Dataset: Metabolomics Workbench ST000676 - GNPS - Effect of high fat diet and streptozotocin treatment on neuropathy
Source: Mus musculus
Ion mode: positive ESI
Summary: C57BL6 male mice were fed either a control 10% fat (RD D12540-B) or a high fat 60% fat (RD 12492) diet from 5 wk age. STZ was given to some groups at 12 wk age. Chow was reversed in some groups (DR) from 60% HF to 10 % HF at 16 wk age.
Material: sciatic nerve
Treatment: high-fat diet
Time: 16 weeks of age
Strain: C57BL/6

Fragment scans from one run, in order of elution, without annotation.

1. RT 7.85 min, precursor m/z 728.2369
(339.2886 100); (390.2744 51); (587.5349 35); (462.2985 9); (710.5201 4); (392.2974 4); (726.2281 4); (292.2958 4); (710.5892 3); (305.2798 3)

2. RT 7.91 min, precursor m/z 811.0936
(792.6646 100); (630.6133 83); (612.6037 32); (264.2672 32); (793.6682 21); (648.6254 12); (631.6212 9); (282.2781 7); (614.6197 6); (600.6041 5)

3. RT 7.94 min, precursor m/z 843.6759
(808.6623 100); (767.6497 95); (826.6747 70); (785.6684 30); (605.6021 29); (646.6113 27); (184.0729 20); (628.6000 18); (59.0630 10); (766.6562 10)

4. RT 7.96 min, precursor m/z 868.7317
(868.7291 100); (792.6681 27); (630.6145 12); (810.6785 9); (612.6040 3); (59.0633 3); (264.2678 2); (648.6249 2); (184.0728 1); (865.9616 1)

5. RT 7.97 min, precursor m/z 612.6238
(577.5172 100); (339.2893 61); (313.2737 58); (595.5262 12); (264.2670 3); (265.2539 2); (239.2375 1)

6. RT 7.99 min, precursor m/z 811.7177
(793.6696 100); (631.6190 45); (613.6090 14); (264.2685 12); (630.6146 9); (265.2721 8); (649.6293 7); (184.0734 3); (612.6017 3); (262.2523 3)

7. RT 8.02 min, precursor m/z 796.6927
(616.6003 100); (264.2686 41); (634.6093 37); (618.6129 18); (604.5986 15); (252.2684 6); (370.3672 4); (282.2805 3); (794.1269 2); (655.5700 2)

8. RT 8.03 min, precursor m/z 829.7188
(667.6405 100); (649.6300 56); (666.6374 17); (648.6262 10); (812.6911 8); (650.6419 5); (811.6810 4); (184.0733 4); (631.6178 4); (632.6324 2)

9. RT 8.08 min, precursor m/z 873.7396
(815.6956 100); (688.6280 57); (184.0733 15); (687.6328 5); (624.6263 2); (816.6303 1)

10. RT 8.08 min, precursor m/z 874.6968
(816.6445 100); (689.6407 72); (184.0736 9)

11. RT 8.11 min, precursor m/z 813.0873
(650.6420 100); (632.6318 76); (651.6470 7); (284.2950 7); (794.6795 6); (184.0735 6); (614.6215 5); (633.6364 4); (266.2839 3); (302.3044 2)

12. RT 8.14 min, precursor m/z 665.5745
(665.5837 100); (630.5482 56); (648.5580 43); (343.3093 26); (342.3092 24); (341.3036 14); (344.3134 12); (340.2935 11); (366.3064 8); (553.3327 7)

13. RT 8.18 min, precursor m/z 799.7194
(781.6700 100); (619.6191 43); (264.2680 14); (601.6088 13); (265.2717 9); (618.6134 8); (637.6295 7); (603.6212 2); (600.6055 2); (589.6076 2)

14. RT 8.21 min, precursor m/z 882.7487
(882.7411 100); (806.6816 11); (644.6349 5); (824.6512 2); (806.6500 2); (824.6796 1); (662.6284 1); (823.5599 1); (264.2699 1); (59.0649 1)

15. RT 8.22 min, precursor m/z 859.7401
(801.6809 100); (184.0718 22); (842.6765 12); (842.7274 10); (662.6451 7); (674.6223 7); (680.6488 6); (422.4445 5); (674.6068 4); (651.6649 4)

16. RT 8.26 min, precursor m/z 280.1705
(149.0234 100); (150.0268 97); (206.0885 16); (205.0857 5); (121.0283 5); (122.0313 4); (93.0333 1)

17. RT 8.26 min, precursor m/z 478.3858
(478.3897 100); (88.1133 99); (221.0903 4); (168.0003 3); (460.2725 1); (88.0763 1)

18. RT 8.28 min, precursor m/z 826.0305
(807.6862 100); (645.6296 42); (627.6263 12); (262.2516 11); (263.2540 7); (663.6436 5); (644.6252 3); (766.6140 2); (626.6104 2); (184.0742 2)

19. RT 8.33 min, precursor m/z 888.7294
(830.6584 100); (184.0737 10); (703.6568 9); (705.5733 3); (829.5632 3); (689.6392 1); (829.5945 1)

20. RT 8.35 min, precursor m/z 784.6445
(395.3512 100); (390.2758 47); (643.6007 45); (393.3349 28); (392.2906 12); (518.3591 8); (766.6221 7); (339.2887 3); (446.3368 3); (421.3684 3)

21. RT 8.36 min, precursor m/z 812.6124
(794.6816 100); (632.6297 53); (614.6199 23); (264.2675 14); (650.6411 14); (616.6361 6); (602.6218 6); (282.2786 5); (252.2682 4); (368.3878 3)

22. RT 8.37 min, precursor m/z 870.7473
(870.7409 100); (794.6844 35); (632.6322 15); (812.6946 11); (614.6210 4); (59.0638 3); (264.2682 3); (184.0734 3); (650.6411 2); (867.9630 2)

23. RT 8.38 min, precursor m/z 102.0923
(60.0474 100); (102.0925 92); (60.0829 21); (58.0691 6); (84.0798 4); (74.0995 3); (61.0685 3); (57.0731 1)

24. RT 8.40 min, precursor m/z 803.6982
(803.6901 100); (184.0728 19); (662.6142 12); (661.6113 1); (185.0761 1)

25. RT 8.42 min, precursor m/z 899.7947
(899.7841 100); (794.6824 38); (812.6890 20); (841.7162 13); (632.6313 11); (841.6812 5); (839.6747 4); (184.0766 3); (714.6556 3); (816.6943 3)

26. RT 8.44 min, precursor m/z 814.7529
(796.6909 100); (634.6411 42); (652.6570 20); (633.6365 12); (616.6292 11); (264.2693 10); (265.2720 10); (184.0737 9); (632.6308 6); (615.6261 3)

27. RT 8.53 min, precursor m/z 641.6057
(606.5515 100); (342.3079 16); (340.2927 15); (341.3034 15); (339.2886 13); (624.5588 7); (605.5494 3)

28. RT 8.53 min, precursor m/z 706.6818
(409.3288 100); (601.5178 68); (407.3162 68); (573.4859 63); (435.3467 55); (706.6750 42); (689.5730 21); (184.0740 20); (263.2329 4); (704.3145 3)

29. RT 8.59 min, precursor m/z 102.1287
(60.0473 100); (102.1285 65); (60.0839 18); (58.0691 4); (84.0835 2); (57.0730 2); (61.0700 2); (74.0979 1)

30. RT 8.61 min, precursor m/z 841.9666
(184.0733 100); (679.6754 58); (661.6671 33); (782.6177 14); (678.6740 9); (838.6758 8); (823.7040 8); (837.6813 6); (660.6626 6); (839.6903 5)

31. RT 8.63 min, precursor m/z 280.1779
(149.0233 100); (150.0269 100); (206.0895 17); (205.0855 6); (121.0282 5); (122.0306 4); (93.0348 1)

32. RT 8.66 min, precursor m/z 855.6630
(855.6755 100); (844.6752 63); (714.6426 33); (184.0732 11); (807.5837 5); (683.5880 4); (845.6738 2); (713.6522 2); (661.6169 1); (807.6197 1)

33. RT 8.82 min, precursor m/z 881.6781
(881.6835 100); (870.6913 12); (822.6064 5); (740.6670 4); (698.6097 3); (184.0739 2); (844.6776 2); (833.6035 2); (866.6718 1); (709.6130 1)

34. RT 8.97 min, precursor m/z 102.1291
(60.0470 100); (102.1278 92); (60.0834 25); (58.0683 4); (74.0972 3); (57.0719 2); (61.0682 2); (84.0807 2); (72.0826 1)

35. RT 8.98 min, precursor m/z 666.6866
(666.6847 100); (59.0634 11); (630.6120 4); (648.6335 4); (617.6054 3); (649.6345 2); (608.6371 2); (551.5058 2); (648.6689 1); (551.4809 1)

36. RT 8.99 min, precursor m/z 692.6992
(692.6902 100); (577.5178 78); (414.2639 19); (413.2607 9); (59.0616 6); (302.1400 5); (184.0742 5); (301.1346 4); (413.2798 4); (675.5146 3)

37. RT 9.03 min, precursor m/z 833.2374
(691.6474 100); (833.2369 36); (692.6501 15); (184.0735 10); (690.6281 7); (689.6436 6); (690.6634 4); (281.0518 3); (355.0661 2); (575.5051 2)

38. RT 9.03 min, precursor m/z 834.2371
(834.2416 100); (692.6520 46); (691.6345 13); (184.0726 12); (693.6591 6); (577.5113 5); (355.0694 5); (356.0610 5); (690.6757 5); (185.0753 4)

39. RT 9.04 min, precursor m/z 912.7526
(912.7492 100); (853.5920 27); (715.6488 23); (451.4136 11); (615.4849 11); (599.5076 10); (895.7441 8); (339.2842 8); (733.6763 6); (613.4836 6)

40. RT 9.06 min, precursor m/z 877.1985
(184.0722 100); (873.7155 48); (872.7026 39); (186.0771 33); (858.6974 31); (185.0774 30); (877.1899 27); (691.6406 24); (859.6872 20); (841.7315 16)

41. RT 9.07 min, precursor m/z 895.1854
(835.6176 100); (711.6235 77); (895.1910 34); (836.6145 30); (689.6417 23); (712.6260 16); (146.9812 10); (184.0726 5); (690.6450 4)

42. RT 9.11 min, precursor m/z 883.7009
(872.7092 100); (883.6952 28); (835.6116 12); (184.0731 8); (711.6238 6); (873.7126 5); (689.6427 1)

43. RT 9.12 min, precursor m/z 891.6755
(891.6823 100); (856.7447 16); (874.7527 6); (576.5062 6); (590.4558 5); (504.3445 5); (602.5220 4); (574.4891 3); (707.4955 3); (575.4988 3)

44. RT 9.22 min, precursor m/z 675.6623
(640.6270 100); (360.3522 21); (675.6650 11); (658.6381 3)

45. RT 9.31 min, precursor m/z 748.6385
(748.6324 100); (577.5162 54); (475.3727 5); (184.0759 4); (607.5543 4); (575.5087 3); (449.3632 2); (339.2863 2); (713.6379 2); (575.4880 2)

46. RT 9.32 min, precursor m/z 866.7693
(866.7662 100); (577.5175 93); (575.5018 85); (549.4841 59); (807.5795 54); (831.7368 41); (683.5966 31); (849.7518 30); (551.5009 19); (593.5052 17)

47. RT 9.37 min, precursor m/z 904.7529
(846.6888 100); (869.7565 65); (631.4948 22); (575.5016 20); (587.5007 16); (603.5353 14); (605.4763 13); (601.5234 10); (605.5436 9); (589.5135 8)

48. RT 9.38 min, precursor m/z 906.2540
(906.2579 100); (429.0900 16); (355.0703 10); (870.7495 5); (847.6868 5); (894.6859 5); (895.6915 4); (341.0143 3); (281.0502 3); (870.7977 2)

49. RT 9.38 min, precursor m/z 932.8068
(874.7137 100); (932.7939 69); (873.7074 12); (184.0731 5); (845.6814 1); (894.6935 1); (897.7774 1); (185.0753 1)

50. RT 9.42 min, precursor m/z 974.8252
(974.8231 100); (873.7160 27); (887.7339 13); (872.7142 4); (184.0726 3); (886.7386 2); (892.6837 2); (264.2650 1); (886.7148 1); (874.7075 1)

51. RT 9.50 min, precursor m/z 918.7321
(883.7734 100); (601.5181 93); (603.5327 46); (901.7821 23); (619.5239 9); (865.7688 7); (599.5012 6); (860.7010 4); (629.5491 4); (605.5434 3)

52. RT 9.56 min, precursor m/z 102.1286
(102.1277 100); (60.0471 93); (60.0837 28); (58.0678 7); (74.0985 4); (84.0813 2); (72.0832 2); (57.0725 2); (61.0675 1)

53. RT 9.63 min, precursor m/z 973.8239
(886.7242 100); (872.7071 96); (184.0722 12); (914.6647 5); (873.6923 4); (790.6720 4); (913.5816 2); (970.6602 2); (504.3302 2); (858.6927 1)

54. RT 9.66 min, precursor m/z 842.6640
(571.4702 100); (545.4548 86); (825.6911 72); (547.4696 60); (599.5008 47); (575.4921 45); (573.4885 37); (574.4888 34); (597.4825 23); (601.5154 22)

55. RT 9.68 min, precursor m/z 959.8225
(872.7100 100); (959.8195 76); (901.7449 53); (184.0732 8); (900.7402 3); (59.0623 1); (858.6989 1)

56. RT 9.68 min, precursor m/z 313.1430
(149.0246 100); (91.0546 83); (313.1452 37); (205.0836 27); (121.0266 5); (59.0635 4); (65.0409 4); (69.0738 3); (152.1096 3); (271.1676 2)

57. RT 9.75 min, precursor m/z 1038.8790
(1020.8782 100); (1038.8699 83); (620.5929 14); (602.5831 13); (577.5176 6); (638.6055 3); (264.2696 3); (313.2720 3); (339.2888 3); (604.6045 2)

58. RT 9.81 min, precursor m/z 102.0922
(60.0476 100); (60.0833 25); (102.0912 13); (58.0675 7); (74.0979 5); (57.0745 2); (84.0809 2); (61.0660 1); (53.0044 1); (72.0826 1)

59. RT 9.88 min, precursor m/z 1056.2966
(1056.2953 100); (355.0689 6); (264.2682 5); (612.6088 4); (281.0516 3); (356.0690 3); (357.0666 3); (221.0851 2); (430.0895 2); (282.0563 2)

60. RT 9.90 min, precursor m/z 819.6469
(548.4721 100); (574.4883 82); (547.4694 79); (522.4566 76); (521.4538 62); (573.4852 51); (520.4423 50); (602.5201 49); (576.5038 40); (802.6972 38)

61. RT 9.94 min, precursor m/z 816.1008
(184.0735 100); (813.0887 5); (124.9993 4); (185.0741 4); (577.5171 3); (797.6967 3); (635.6456 2); (614.6352 2); (653.6470 2)

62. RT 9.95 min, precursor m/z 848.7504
(848.7493 100); (576.4966 16); (550.4814 13); (577.5009 12); (575.4914 12); (549.4756 12); (831.7207 10); (551.4850 8); (548.4697 7); (574.4902 6)

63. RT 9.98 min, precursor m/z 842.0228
(184.0733 100); (545.4485 17); (599.5021 14); (838.9174 11); (839.0278 11); (823.7222 11); (575.5113 10); (575.5406 9); (823.6675 8); (656.5688 7)

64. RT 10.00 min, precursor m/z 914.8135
(914.8054 100); (88.1136 25); (603.5314 13); (897.7532 5); (601.5186 4); (184.0721 2); (615.4868 1); (59.0630 1); (911.8662 1); (911.9108 1)

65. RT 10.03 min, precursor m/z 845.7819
(572.4741 100); (574.4894 99); (550.4896 90); (828.7130 87); (548.4742 72); (549.4861 53); (571.4709 52); (573.4865 51); (576.5055 51); (600.5055 48)

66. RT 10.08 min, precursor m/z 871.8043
(854.7270 100); (576.5031 90); (598.4883 87); (574.4877 81); (575.5002 62); (573.4850 56); (597.4849 53); (600.5034 39); (572.4738 29); (599.5019 19)

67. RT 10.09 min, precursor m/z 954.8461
(954.8366 100); (102.1289 26); (184.0743 4); (88.1134 4); (925.7005 3); (925.7401 3); (74.0988 2); (925.7708 2); (951.7774 1); (102.0926 1)

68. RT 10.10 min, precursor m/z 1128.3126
(1128.3057 100); (429.0894 10); (1109.9554 9); (355.0709 7); (1109.9132 7); (503.1079 5); (281.0513 5); (1110.9412 3); (221.0844 3); (1111.2753 3)

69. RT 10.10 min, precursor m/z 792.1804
(606.5509 100); (612.6154 32); (607.5516 31); (264.2730 21); (519.4398 16); (184.0765 14); (774.7874 13); (575.4922 13); (630.6279 9); (607.5843 9)

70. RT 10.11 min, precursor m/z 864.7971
(864.7892 100); (88.1134 28); (605.5476 14); (577.5109 7); (549.4881 3); (575.5015 3); (573.4880 2); (547.4672 2); (550.4915 2); (847.7387 2)

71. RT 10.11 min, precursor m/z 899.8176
(602.5190 100); (882.7548 91); (600.5041 74); (601.5134 69); (599.4983 49); (603.5252 29); (604.5293 24); (598.4879 15); (864.7375 9); (577.5099 9)

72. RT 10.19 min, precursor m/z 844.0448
(184.0725 100); (659.6027 13); (577.5296 8); (659.5793 8); (689.6426 7); (829.7153 7); (571.4626 7); (658.5715 6); (573.4720 5); (185.0737 4)

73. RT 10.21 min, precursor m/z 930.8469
(930.8357 100); (102.1281 24); (872.6917 5); (184.0736 3); (74.0987 2); (872.7301 2); (913.6995 1); (646.5116 1); (88.1129 1); (60.0837 1)

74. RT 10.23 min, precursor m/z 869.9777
(184.0754 100); (685.6236 54); (684.6015 45); (571.4763 41); (599.4993 37); (575.5081 27); (573.4736 25); (597.4904 23); (852.7225 12); (185.0753 10)

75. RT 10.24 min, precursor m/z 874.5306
(576.5037 100); (600.5049 75); (575.4973 72); (577.5074 66); (601.5089 63); (857.7471 61); (574.4895 47); (602.5201 36); (599.5021 30); (603.5239 30)

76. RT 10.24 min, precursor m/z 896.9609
(551.5018 100); (623.5021 67); (575.5018 33); (879.7409 31); (549.4880 20); (577.5172 16); (599.5013 16); (313.2724 10); (597.4833 9); (311.2374 9)

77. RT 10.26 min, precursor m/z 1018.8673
(1018.8713 100); (88.1140 12); (958.6603 4); (903.7474 4); (900.7374 2); (577.5294 2); (649.5330 2); (878.7224 1); (1001.6833 1); (958.7128 1)

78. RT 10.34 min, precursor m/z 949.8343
(604.5363 100); (603.5333 66); (650.5206 44); (932.7760 31); (649.5177 22); (602.5205 9); (652.5359 7); (648.5056 7); (311.2361 7); (601.5155 5)

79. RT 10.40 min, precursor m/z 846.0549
(184.0732 100); (661.6059 22); (185.0755 13); (660.5958 8); (573.4805 8); (573.5081 7); (125.0027 7); (575.5045 6); (575.4886 6); (575.5364 5)

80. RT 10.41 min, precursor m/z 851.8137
(577.5098 100); (578.5140 87); (576.5067 51); (553.5101 37); (552.5024 35); (554.5120 27); (551.4938 23); (579.5206 18); (580.5247 14); (550.4890 12)

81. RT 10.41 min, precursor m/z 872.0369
(184.0734 100); (575.5103 20); (600.5113 14); (576.5024 14); (573.4797 13); (853.7164 12); (599.4848 12); (854.7200 8); (601.5117 7); (574.4885 6)

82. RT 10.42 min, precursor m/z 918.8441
(613.8905 100); (918.8423 51); (614.8934 44); (88.1138 10); (612.8820 8); (615.8990 3); (858.7674 1)

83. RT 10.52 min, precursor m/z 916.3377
(916.3361 100); (611.8752 41); (612.8819 34); (616.5322 24); (602.5154 21); (618.5486 20); (617.5427 13); (613.8876 13); (615.5323 10); (601.5139 9)

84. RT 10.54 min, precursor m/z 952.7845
(653.5482 100); (935.8042 74); (603.5345 72); (655.5622 19); (606.5512 15); (627.5330 15); (607.5547 14); (629.5489 14); (651.5276 9); (601.5187 9)

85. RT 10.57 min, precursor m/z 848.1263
(575.5025 100); (551.4996 44); (549.4794 44); (576.5079 31); (577.5131 25); (548.4741 20); (574.4844 17); (662.6178 17); (550.4791 9); (573.4901 9)

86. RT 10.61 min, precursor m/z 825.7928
(552.5056 100); (551.5021 51); (524.4687 2); (580.5402 2); (239.2383 1)

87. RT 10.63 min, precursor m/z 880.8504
(580.5281 100); (579.5236 82); (606.5434 67); (581.5322 64); (605.5402 47); (607.5469 47); (578.5177 44); (604.5350 18); (577.5101 15); (582.5435 7)

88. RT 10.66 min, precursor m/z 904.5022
(604.5337 100); (603.5283 67); (605.5386 50); (602.5195 41); (606.5499 38); (601.5165 19); (607.5532 19); (887.7933 13); (886.7913 7); (630.5516 6)

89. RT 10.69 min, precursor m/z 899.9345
(602.5198 100); (600.5055 73); (882.7527 60); (601.5137 60); (599.5018 33); (604.5339 13); (603.5356 10); (578.5170 9); (184.0724 7); (577.5149 7)

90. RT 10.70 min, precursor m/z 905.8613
(606.5459 100); (605.5405 97); (604.5334 88); (603.5271 62); (607.5553 40); (608.5585 32); (602.5216 26); (888.7992 23); (632.5623 8); (601.5161 6)

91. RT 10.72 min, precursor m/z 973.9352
(88.1130 100); (872.7135 22); (89.1161 10); (907.7712 5); (970.8043 4)

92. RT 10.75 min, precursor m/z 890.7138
(591.5320 100); (603.5324 77); (589.5173 44); (617.5486 43); (577.5174 36); (593.5470 28); (605.5475 25); (575.5026 15); (873.7897 9); (619.5645 4)

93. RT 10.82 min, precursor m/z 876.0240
(576.5023 100); (602.5183 88); (578.5176 72); (575.4982 53); (577.5157 45); (601.5144 38); (690.6429 25); (604.5352 22); (858.7571 18); (603.5262 18)

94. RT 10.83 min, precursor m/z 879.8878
(606.5492 100); (578.5179 95); (580.5327 85); (577.5145 74); (605.5454 69); (579.5294 63); (862.7902 8); (877.0045 6); (552.5054 4); (265.2520 4)

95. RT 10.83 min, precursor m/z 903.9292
(604.5349 100); (603.5316 64); (605.5466 25); (602.5178 18); (606.5507 14); (886.7836 9); (601.5140 8); (577.5165 2); (630.5479 2); (265.2516 2)

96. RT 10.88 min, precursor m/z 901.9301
(602.5215 100); (601.5185 51); (604.5359 51); (603.5326 29); (884.7761 23); (184.0731 9); (600.5063 4); (866.7597 3); (628.5383 2); (599.5070 2)

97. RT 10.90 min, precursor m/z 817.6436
(817.6493 100); (184.0719 20); (632.5752 4); (185.0765 3); (730.5642 3); (730.5977 1); (186.0772 1); (637.6462 1); (634.5883 1); (392.2876 1)

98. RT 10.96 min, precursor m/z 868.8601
(581.5405 100); (580.5380 92); (579.5330 29); (866.0393 1)

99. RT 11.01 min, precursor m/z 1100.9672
(1100.9750 100); (827.7070 20); (577.5225 10); (575.5031 9); (829.7344 8); (801.6811 8); (601.5276 4); (573.4904 4); (571.4876 4); (547.4670 4)

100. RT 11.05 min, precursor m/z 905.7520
(606.5518 100); (604.5355 65); (605.5470 61); (603.5311 35); (632.5655 7); (578.5211 6); (888.8048 5); (607.5622 4); (577.5168 4); (608.5637 4)

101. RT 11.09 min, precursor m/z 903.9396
(604.5375 100); (603.5327 55); (602.5208 14); (606.5519 12); (886.7863 9); (601.5140 7); (605.5483 7); (630.5541 2); (578.5199 1); (845.6863 1)

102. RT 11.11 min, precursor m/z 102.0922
(60.0469 100); (60.0834 22); (102.0917 17); (58.0671 12); (74.0985 6); (72.0825 2); (84.0821 2); (57.0725 2); (53.0052 1); (61.0654 1)

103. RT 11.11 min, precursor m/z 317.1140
(317.1176 100); (300.1899 6); (174.1068 5); (256.9609 4); (88.1166 3); (282.2505 3); (258.2602 3); (196.9194 1)

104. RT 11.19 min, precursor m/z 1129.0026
(1129.0052 100); (855.7401 29); (575.4996 17); (829.7198 9); (577.5164 8); (831.7363 5); (1111.9747 4); (603.5389 3); (857.7535 3); (601.5143 3)

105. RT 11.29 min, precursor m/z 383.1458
(301.1401 100); (383.1465 10); (102.1308 1)

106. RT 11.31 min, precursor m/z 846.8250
(575.5023 100); (573.4857 72); (661.6082 70); (549.4877 65); (547.4706 39); (601.5157 21); (788.6155 17); (829.7263 17); (184.0729 15); (549.5576 12)

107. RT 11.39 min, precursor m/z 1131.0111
(1131.0222 100); (857.7563 25); (577.5178 19); (831.7411 8); (575.4976 6); (1113.9897 5); (601.5167 5); (603.5394 3); (829.7305 2); (605.5523 2)

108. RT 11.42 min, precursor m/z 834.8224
(834.8235 100); (535.5397 49); (561.5585 47); (563.5743 13); (747.4922 7); (533.5262 2); (561.4852 2); (817.7938 2); (575.4997 2); (505.4951 2)

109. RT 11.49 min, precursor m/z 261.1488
(98.9773 100); (141.0031 52); (140.0008 34); (226.1499 33); (98.9876 22); (201.0836 21); (160.0317 18); (152.1066 18); (99.9808 15); (244.1319 11)

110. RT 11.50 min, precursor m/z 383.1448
(301.1402 100); (383.1427 10); (104.9912 1); (102.1277 1); (157.1043 1)

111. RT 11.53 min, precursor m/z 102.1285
(102.1275 100); (60.0474 95); (60.0838 27); (58.0677 12); (74.0985 8); (57.0721 3); (72.0830 2); (53.0053 1); (84.0837 1); (61.0665 1)

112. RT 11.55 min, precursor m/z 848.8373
(575.5007 100); (549.4837 42); (577.5161 38); (551.5007 27); (603.5334 9); (577.5858 6); (549.5643 3); (831.7308 3); (576.5056 3); (663.6159 2)

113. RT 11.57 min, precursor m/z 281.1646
(151.0279 100); (150.0264 78); (149.0233 50); (281.1637 20); (207.0909 19); (206.0869 9); (205.0840 4); (121.0288 3); (123.0328 3); (122.0313 3)

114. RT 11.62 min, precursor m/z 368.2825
(88.1131 100); (89.1172 43); (90.1192 10); (199.9641 4); (333.2773 4); (323.3116 4); (302.1406 3); (102.0955 3); (101.0591 3); (351.2324 2)

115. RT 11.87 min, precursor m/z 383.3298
(301.1400 100); (383.3292 62)

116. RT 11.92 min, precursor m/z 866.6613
(866.6588 100); (579.5329 14); (807.5834 6); (683.5908 4); (681.5809 2); (661.6052 1); (784.5723 1); (208.0000 1)

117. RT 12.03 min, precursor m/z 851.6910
(851.7037 100); (578.5182 48); (577.5142 24); (552.5034 19); (551.5017 11); (550.4861 1); (595.4619 1); (580.5278 1); (816.6641 1); (791.4654 1)

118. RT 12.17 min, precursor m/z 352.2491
(74.0978 100); (352.2477 50); (279.0949 2)

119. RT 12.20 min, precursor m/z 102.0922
(60.0473 100); (60.0835 32); (102.0911 25); (58.0678 13); (74.0981 8); (57.0731 3); (72.0825 2); (84.0823 2); (61.0674 1); (53.0054 1)

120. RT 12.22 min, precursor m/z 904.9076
(605.5438 100); (603.5312 49); (604.5333 35); (561.5598 6); (887.7974 6); (631.5637 5); (607.5560 5); (633.6534 5); (577.5148 4); (602.5209 4)
